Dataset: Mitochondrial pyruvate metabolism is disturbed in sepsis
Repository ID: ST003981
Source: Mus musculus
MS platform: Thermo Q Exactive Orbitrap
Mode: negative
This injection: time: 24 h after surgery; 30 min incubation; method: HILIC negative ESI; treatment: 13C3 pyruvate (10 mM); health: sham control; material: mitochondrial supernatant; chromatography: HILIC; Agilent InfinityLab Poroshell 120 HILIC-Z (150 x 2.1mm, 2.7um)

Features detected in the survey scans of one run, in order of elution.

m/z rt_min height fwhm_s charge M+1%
227.212 28.33 3.5e5 9 - -
313.077 28.34 1.8e6 13 - -
318.206 28.34 3.4e5 39 - -
251.152 28.35 6.9e5 15 - -
425.264 28.35 4.3e5 33 - -
314.077 28.35 3.7e5 10 - -
361.269 28.37 5.9e5 14 - -
371.253 28.38 3.5e6 27 - -
484.411 28.38 5.4e5 14 - -
287.233 28.38 3.3e5 13 - -
338.196 28.38 3.1e5 10 - -
371.326 28.39 4.6e6 21 - -
169.017 28.41 1.8e6 294 - -
314.232 28.41 1.0e6 16 - -
372.257 28.41 6.9e5 27 - -
401.256 28.41 3.3e5 12 - -
358.258 28.42 3.5e6 20 - -
108.996 28.42 1.4e6 103 - -
185.154 28.42 2.6e6 17 - -
407.290 28.42 1.5e6 18 - -
372.329 28.42 1.0e6 21 - -
359.261 28.44 7.4e5 18 - -
387.240 28.44 5.6e5 21 - -
123.081 28.44 4.1e5 13 - -
374.264 28.44 3.4e5 20 - -
425.301 28.45 2.8e6 15 1 26
355.294 28.46 6.9e5 25 - -
408.293 28.46 4.1e5 16 - -
222.149 28.47 9.9e5 18 - -
326.242 28.48 3.7e5 5 - -
381.238 28.48 3.4e5 22 - -
288.217 28.48 3.3e5 12 - -
326.221 28.49 5.3e5 4 - -
818.585 28.49 3.6e5 14 - -
479.385 28.50 3.9e5 14 - -
186.158 28.50 3.1e5 10 - -
393.274 28.51 1.8e6 16 1 22
304.185 28.51 5.5e5 14 - -
453.296 28.52 6.5e5 114 - -
392.363 28.52 6.0e5 14 - -
272.222 28.52 4.9e5 14 - -
452.385 28.52 4.2e5 12 - -
302.188 28.53 1.4e6 17 - -
302.232 28.53 1.3e6 17 - -
326.222 28.53 6.1e5 15 - -
352.211 28.53 5.5e5 17 - -
465.296 28.53 4.6e5 109 - -
423.285 28.54 1.2e6 20 - -
90.019 28.54 3.9e5 363 - -
384.174 28.54 3.0e5 33 - -
213.074 28.55 3.7e5 18 - -
426.321 28.55 3.2e5 14 - -
326.242 28.56 4.4e5 3 - -
363.263 28.58 1.3e6 14 1 19
451.317 28.58 7.7e5 37 - -
533.432 28.58 4.7e5 12 - -
399.241 28.58 4.3e5 11 - -
362.195 28.58 4.2e5 16 - -
467.312 28.59 4.8e5 67 - -
267.178 28.59 3.3e5 27 - -
233.154 28.60 3.9e6 14 - -
346.200 28.60 2.7e6 15 1 20
411.285 28.60 2.3e6 63 1 26
309.253 28.60 9.4e5 18 - -
279.195 28.60 8.9e5 11 - -
313.220 28.60 4.1e5 17 - -
378.263 28.60 3.1e5 15 - -
477.333 28.61 1.9e6 15 - -
350.232 28.61 1.8e6 17 - -
453.288 28.61 4.0e5 13 - -
495.307 28.61 3.8e5 55 - -
328.190 28.61 3.7e5 11 - -
303.191 28.61 3.6e5 22 - -
738.507 28.61 3.0e5 18 - -
349.284 28.62 6.8e5 22 - -
417.311 28.62 5.0e5 16 - -
265.138 28.63 5.2e5 10 - -
265.154 28.63 5.2e5 9 - -
478.336 28.64 5.6e5 16 - -
818.586 28.64 4.6e5 11 - -
311.221 28.65 9.7e5 11 - -
234.157 28.65 7.6e5 14 - -
401.301 28.65 6.3e5 16 - -
351.235 28.65 4.9e5 14 - -
435.322 28.65 4.6e5 23 - -
493.364 28.65 4.3e5 21 - -
298.237 28.65 4.2e5 20 - -
133.924 28.65 3.1e5 33 - -
269.211 28.66 1.2e6 26 1 21
96.960 28.66 4.5e5 11 - -
347.149 28.66 4.4e5 10 - -
266.147 28.67 9.6e5 11 - -
96.960 28.67 5.9e5 11 - -
368.152 28.67 3.7e5 50 - -
505.328 28.67 3.6e5 56 - -
370.277 28.68 1.0e6 21 - -
268.146 28.68 7.4e5 10 - -
354.263 28.69 1.7e6 23 - -
322.237 28.69 9.2e5 40 - -
295.238 28.69 7.3e5 14 - -
429.332 28.69 5.8e5 17 - -
423.321 28.70 1.0e6 42 - -
368.326 28.70 5.2e5 13 - -
313.248 28.70 4.3e5 23 - -
405.251 28.70 3.3e5 10 - -
429.296 28.71 1.6e6 18 - -
495.354 28.71 3.9e5 9 - -
335.209 28.71 3.7e5 11 - -
260.149 28.71 3.7e5 180 - -
299.232 28.72 2.9e6 16 - -
398.290 28.72 1.2e6 43 - -
384.274 28.72 1.0e6 29 - -
536.407 28.72 3.8e5 26 - -
355.266 28.72 3.8e5 14 - -
461.301 28.73 3.4e5 39 - -
415.316 28.74 1.2e6 29 1 28
379.258 28.74 7.5e5 42 - -
457.327 28.74 6.1e5 12 - -
99.009 28.75 8.1e5 26 - -
156.067 28.75 3.0e5 5 - -
408.274 28.76 5.0e5 18 - -
352.247 28.77 3.0e6 20 - -
300.236 28.77 5.2e5 16 - -
254.248 28.78 5.3e5 13 - -
399.285 28.79 2.8e6 14 1 23
262.180 28.79 1.2e6 14 - -
197.154 28.79 1.1e6 29 - -
323.269 28.79 3.3e5 29 - -
436.317 28.80 1.5e6 15 1 30
370.258 28.80 1.3e6 16 1 23
444.307 28.80 1.0e6 19 1 19
353.250 28.80 6.3e5 24 - -
430.299 28.80 3.6e5 21 - -
384.285 28.81 6.2e5 22 - -
427.353 28.82 3.3e5 15 - -
361.211 28.83 5.4e5 14 - -
397.278 28.83 4.0e5 27 - -
372.274 28.83 3.6e5 17 - -
181.123 28.83 3.3e5 42 - -
424.269 28.83 3.1e5 26 - -
250.180 28.83 3.1e5 31 - -
247.169 28.84 6.0e5 13 - -
419.254 28.84 5.9e5 16 - -
364.247 28.84 4.1e5 39 - -
277.180 28.84 3.3e5 17 - -
454.372 28.87 2.6e6 18 - -
431.321 28.87 3.2e5 14 - -
429.324 28.88 1.0e6 17 - -
393.347 28.88 6.9e6 20 1 27
453.369 28.89 8.7e6 19 - -
818.582 28.89 5.0e5 18 - -
480.344 28.89 5.0e5 15 - -
455.375 28.90 3.4e5 15 - -
381.238 28.92 3.6e5 16 - -
300.180 28.93 3.1e5 63 - -
346.258 28.95 9.7e5 22 - -
392.242 28.95 8.6e5 13 - -
400.305 28.95 5.2e5 32 - -
213.074 28.95 4.2e5 26 - -
470.396 28.95 4.1e5 17 - -
271.227 28.96 2.2e6 16 - -
206.155 28.96 4.2e5 23 - -
459.286 28.98 3.6e5 13 - -
497.322 28.99 4.8e5 26 - -
272.230 28.99 3.8e5 17 - -
295.226 29.00 1.0e6 18 - -
417.274 29.00 4.3e5 89 - -
311.269 29.01 1.2e6 18 - -
466.365 29.01 5.1e5 13 - -
336.300 29.01 3.0e5 9 - -
359.253 29.02 9.2e5 18 - -
332.221 29.02 7.3e5 14 - -
437.337 29.03 1.4e6 14 1 28
343.294 29.03 4.7e5 24 - -
579.494 29.03 3.5e5 39 - -
436.289 29.03 3.4e5 16 - -
405.275 29.04 4.1e5 100 - -
338.268 29.05 6.2e5 67 - -
442.299 29.05 4.8e5 15 - -
221.154 29.06 1.5e6 13 - -
531.344 29.06 3.4e5 17 - -
186.150 29.06 3.1e5 17 - -
475.317 29.07 6.3e5 18 - -
493.328 29.07 5.4e5 25 - -
477.297 29.08 3.5e5 31 - -
199.170 29.10 2.1e6 16 - -
433.306 29.10 2.0e6 14 1 30
336.253 29.10 1.2e6 56 - -
258.206 29.10 5.8e5 15 - -
134.025 29.10 3.0e5 35 - -
465.333 29.11 1.9e6 14 1 28
441.296 29.11 1.6e6 17 - -
367.295 29.11 6.7e5 34 - -
403.253 29.13 3.0e5 13 - -
425.301 29.13 9.5e6 14 1 25
458.322 29.13 4.3e5 15 - -
99.009 29.14 6.9e5 7 - -
508.412 29.14 3.1e5 9 - -
401.256 29.15 1.1e6 16 - -
234.113 29.15 9.2e5 15 - -
313.237 29.16 4.4e5 13 - -
421.342 29.16 4.3e5 22 - -
818.584 29.17 6.4e5 29 - -
279.162 29.17 4.6e5 14 - -
212.070 29.17 3.8e5 115 - -
434.302 29.17 3.3e5 16 - -
284.222 29.19 4.8e6 16 - -
278.223 29.19 7.6e5 14 - -
269.230 29.19 3.1e5 12 - -
427.308 29.20 3.0e5 10 - -
268.227 29.22 1.7e6 15 - -
340.247 29.22 1.0e6 18 - -
313.248 29.22 3.5e5 25 - -
371.290 29.23 7.8e6 12 - -
328.247 29.23 5.7e6 14 1 20
330.227 29.23 1.7e6 17 1 18
385.305 29.23 1.4e6 20 - -
488.349 29.23 6.8e5 14 - -
433.343 29.23 3.4e5 14 - -
500.370 29.23 3.0e5 14 - -
252.160 29.24 1.9e6 16 1 16
285.225 29.24 8.3e5 15 - -
180.176 29.24 4.2e5 10 - -
403.236 29.25 4.5e5 14 - -
427.280 29.26 3.2e6 16 - -
372.293 29.26 1.7e6 12 - -
437.107 29.26 3.4e5 50 - -
447.322 29.28 8.2e5 14 - -
428.284 29.29 7.2e5 17 - -
494.396 29.29 4.7e5 15 - -
325.284 29.30 6.1e5 14 - -
309.253 29.30 4.6e5 17 - -
365.279 29.31 2.3e6 35 1 25
353.194 29.31 4.3e5 5 - -
412.269 29.32 1.5e6 14 1 24
347.268 29.32 4.5e5 13 - -
334.237 29.33 1.9e6 14 1 22
423.285 29.33 1.1e6 18 - -
393.310 29.33 4.1e5 26 - -
281.186 29.34 3.1e5 14 - -
470.359 29.35 3.6e5 47 - -
333.253 29.35 3.1e5 23 - -
494.359 29.36 3.4e5 16 - -
491.348 29.37 6.4e5 41 - -
386.289 29.38 4.3e6 14 1 24
496.411 29.38 3.4e5 10 - -
441.332 29.39 7.4e5 19 - -
436.390 29.39 4.0e5 15 - -
183.139 29.40 4.6e5 21 - -
369.274 29.41 4.7e6 27 1 19
469.328 29.42 6.9e5 24 - -
236.129 29.42 4.3e5 25 - -
102.056 29.42 4.2e5 102 - -
348.252 29.42 3.9e5 17 - -
332.243 29.43 3.2e5 14 - -
390.263 29.44 3.3e5 18 - -
441.252 29.46 9.1e6 11 1 20
199.170 29.46 3.0e6 13 - -
270.206 29.46 1.4e6 20 1 16
297.242 29.46 1.1e6 17 - -
250.144 29.47 4.8e6 13 1 17
341.315 29.47 3.7e5 20 - -
213.074 29.48 4.0e5 3 - -
357.274 29.50 4.1e6 13 - -
156.139 29.50 4.4e5 16 - -
281.105 29.50 4.0e5 52 - -
200.173 29.51 3.8e5 12 - -
297.253 29.51 3.6e5 16 - -
410.290 29.51 3.1e5 26 - -
210.150 29.52 8.4e6 17 1 13
401.337 29.52 7.5e5 28 - -
213.074 29.52 4.1e5 5 - -
257.211 29.52 3.4e5 15 - -
449.301 29.53 2.1e6 13 1 27
341.126 29.53 2.0e6 39 - -
536.407 29.53 7.2e5 23 - -
373.269 29.53 5.1e5 47 - -
377.316 29.53 4.7e5 13 - -
485.278 29.54 5.4e6 11 1 22
354.310 29.54 4.6e5 16 - -
212.080 29.54 3.6e5 21 - -
337.284 29.55 1.8e6 17 1 22
366.263 29.55 7.4e5 37 - -
414.332 29.55 6.4e5 21 - -
214.081 29.55 3.1e5 21 - -
359.253 29.56 8.8e5 14 - -
358.277 29.56 8.6e5 13 - -
451.353 29.56 7.4e5 28 1 28
380.326 29.56 5.6e5 16 - -
500.370 29.56 3.2e5 18 - -
296.205 29.57 3.6e5 23 - -
398.309 29.57 3.5e5 18 - -
529.305 29.59 2.6e6 12 1 25
320.305 29.59 1.2e6 16 - -
479.385 29.59 7.4e5 18 - -
213.074 29.59 3.8e5 2 - -
490.364 29.60 3.7e5 35 - -
98.061 29.60 3.2e5 21 - -
574.335 29.61 4.2e5 10 - -
295.201 29.62 2.1e6 20 - -
213.073 29.62 3.5e5 6 - -
352.247 29.63 1.8e6 14 - -
324.253 29.63 1.1e6 14 - -
421.306 29.63 1.1e6 69 1 29
573.332 29.64 1.4e6 11 - -
430.328 29.64 1.1e6 33 - -
466.364 29.64 4.1e5 15 - -
168.176 29.65 8.4e5 13 - -
372.293 29.65 5.6e5 13 - -
617.357 29.66 7.7e5 11 - -
353.250 29.66 3.7e5 14 - -
272.222 29.67 3.0e6 13 1 16
489.333 29.67 3.9e5 119 - -
362.253 29.68 2.2e6 16 1 18
340.247 29.68 1.6e6 14 1 21
415.353 29.68 4.7e5 14 - -
205.159 29.70 2.0e6 14 - -
439.317 29.70 1.2e6 37 1 30
262.180 29.70 7.6e5 21 - -
269.186 29.70 5.6e5 14 - -
661.383 29.70 5.0e5 10 - -
379.295 29.71 1.1e6 14 1 23
578.490 29.71 7.9e5 118 - -
507.344 29.71 3.4e5 106 - -
165.041 29.72 1.2e6 12 - -
443.312 29.72 3.7e5 58 - -
360.227 29.75 7.1e5 13 - -
305.211 29.75 4.3e5 16 - -
213.074 29.75 4.0e5 12 - -
206.163 29.75 3.3e5 13 - -
192.139 29.76 5.5e5 16 - -
472.411 29.76 3.2e5 64 - -
415.307 29.77 4.0e5 15 - -
139.076 29.78 2.1e6 14 - -
444.343 29.78 4.0e5 19 - -
428.312 29.78 3.1e5 14 - -
389.256 29.79 1.3e6 13 - -
435.358 29.79 9.9e5 17 - -
399.285 29.80 1.2e6 17 - -
297.242 29.80 1.1e6 19 - -
421.378 29.80 6.1e5 22 - -
391.253 29.80 4.4e5 12 - -
454.336 29.81 5.7e5 13 - -
399.358 29.81 3.4e5 31 - -
269.222 29.81 3.4e5 22 - -
212.080 29.81 3.2e5 2 - -
346.248 29.82 1.2e6 16 - -
422.337 29.82 5.1e5 21 - -
498.354 29.82 4.3e5 16 - -
269.211 29.83 8.9e5 13 - -
482.359 29.83 5.0e5 16 - -
426.321 29.83 3.4e5 17 - -
390.299 29.83 3.3e5 14 - -
454.372 29.83 3.2e5 35 - -
436.362 29.83 3.2e5 13 - -
90.734 29.83 3.1e5 22 - -
401.129 29.84 1.4e6 152 - -
414.285 29.84 9.1e5 21 1 32
372.274 29.84 4.0e5 26 - -
404.279 29.84 3.6e5 35 - -
109.029 29.84 3.2e5 21 - -
453.332 29.84 2.1e6 15 - -
320.198 29.84 5.1e5 14 - -
418.306 29.84 3.8e5 19 - -
463.148 29.84 3.7e5 131 - -
475.167 29.84 3.5e5 142 - -
473.338 29.84 3.3e5 92 - -
476.385 29.85 3.7e5 15 - -
511.375 29.85 3.1e5 24 - -
330.227 29.86 1.2e6 15 - -
407.290 29.86 7.3e5 25 - -
213.197 29.86 5.3e5 20 - -
347.268 29.86 5.1e5 14 - -
429.332 29.86 4.8e5 24 - -
293.186 29.86 3.5e5 14 - -
415.259 29.87 5.2e5 14 - -
376.261 29.87 3.7e5 13 - -
461.151 29.90 2.6e6 135 1 18
227.212 29.90 6.8e5 17 - -
325.248 29.91 3.2e5 25 - -
433.306 29.92 2.0e6 14 1 27
485.359 29.92 1.4e6 14 1 28
818.581 29.92 1.2e6 55 - -
437.337 29.92 4.2e5 22 - -
297.253 29.93 7.3e5 16 - -
492.380 29.94 4.0e5 16 - -
294.206 29.94 3.3e5 79 - -
296.222 29.95 2.6e6 14 1 20
337.204 29.96 5.0e6 10 1 17
361.247 29.96 4.8e5 13 - -
397.306 29.97 1.9e6 18 1 25
467.348 29.97 1.7e6 17 1 34
407.326 29.97 1.1e6 35 - -
299.258 29.97 1.1e6 17 1 20
225.185 29.97 4.5e5 20 - -
212.070 29.98 4.6e5 21 - -
551.462 29.98 4.0e5 12 - -
212.080 29.99 3.4e5 9 - -
542.453 30.00 6.7e5 66 1 32
550.459 30.01 1.1e6 14 - -
